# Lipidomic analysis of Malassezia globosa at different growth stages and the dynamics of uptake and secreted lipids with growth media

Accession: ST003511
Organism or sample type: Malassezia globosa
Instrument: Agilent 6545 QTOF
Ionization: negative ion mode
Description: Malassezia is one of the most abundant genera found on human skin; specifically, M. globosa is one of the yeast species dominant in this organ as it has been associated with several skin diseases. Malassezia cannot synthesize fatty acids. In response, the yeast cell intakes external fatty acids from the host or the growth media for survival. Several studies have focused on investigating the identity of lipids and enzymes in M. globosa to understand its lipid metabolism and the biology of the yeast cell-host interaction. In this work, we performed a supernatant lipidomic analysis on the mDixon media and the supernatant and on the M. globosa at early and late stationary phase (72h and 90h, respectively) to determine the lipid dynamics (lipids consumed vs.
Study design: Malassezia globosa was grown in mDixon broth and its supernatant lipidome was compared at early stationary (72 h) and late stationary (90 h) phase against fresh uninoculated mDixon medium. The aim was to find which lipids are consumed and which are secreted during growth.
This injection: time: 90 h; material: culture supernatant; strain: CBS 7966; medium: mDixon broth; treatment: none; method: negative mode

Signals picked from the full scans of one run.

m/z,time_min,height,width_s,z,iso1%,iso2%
262.038,18.26,9.7e2,22,-,-,-
206.013,18.27,1.1e3,4,-,-,-
132.013,18.27,1.9e3,9,-,-,-
156.014,18.28,1.6e3,2,-,-,-
462.313,18.29,1.3e3,7,-,-,-
1011.874,18.29,2.3e3,6,-,-,-
168.836,18.29,1.0e3,11,-,-,-
429.286,18.30,1.0e3,8,-,-,-
557.335,18.30,9.4e2,8,-,-,-
234.027,18.31,1.6e3,4,-,-,-
218.032,18.31,1.3e3,12,-,-,-
311.296,18.31,1.0e3,4,-,-,-
460.333,18.32,1.0e3,5,-,-,-
118.001,18.32,9.7e2,2,-,-,-
501.307,18.33,1.3e3,5,-,-,-
116.026,18.34,1.1e3,5,-,-,-
102.005,18.34,9.5e2,3,-,-,-
206.015,18.34,1.1e3,13,-,-,-
461.333,18.36,1.4e3,3,-,-,-
173.009,18.36,9.5e2,4,-,-,-
558.313,18.37,9.4e2,2,-,-,-
459.316,18.37,1.8e3,25,-,-,-
490.320,18.37,1.1e3,15,-,-,-
176.020,18.37,1.0e3,6,-,-,-
247.025,18.37,9.8e2,5,-,-,-
500.310,18.37,9.4e2,5,-,-,-
134.865,18.40,1.3e3,2,-,-,-
461.329,18.43,1.5e3,4,-,-,-
833.690,18.44,1.0e3,5,-,-,-
1465.339,18.46,1.3e3,4,1,82,52
219.030,18.46,1.2e3,2,-,-,-
457.299,18.46,9.5e2,3,-,-,-
223.029,18.46,2.2e3,6,-,-,-
560.331,18.46,1.0e3,19,-,-,-
172.830,18.47,1.4e3,3,-,-,-
218.031,18.47,9.9e2,4,-,-,-
416.326,18.47,1.5e3,4,-,-,-
145.049,18.47,1.2e3,3,-,-,-
191.016,18.48,1.6e3,6,-,-,-
313.080,18.48,1.4e3,5,-,-,-
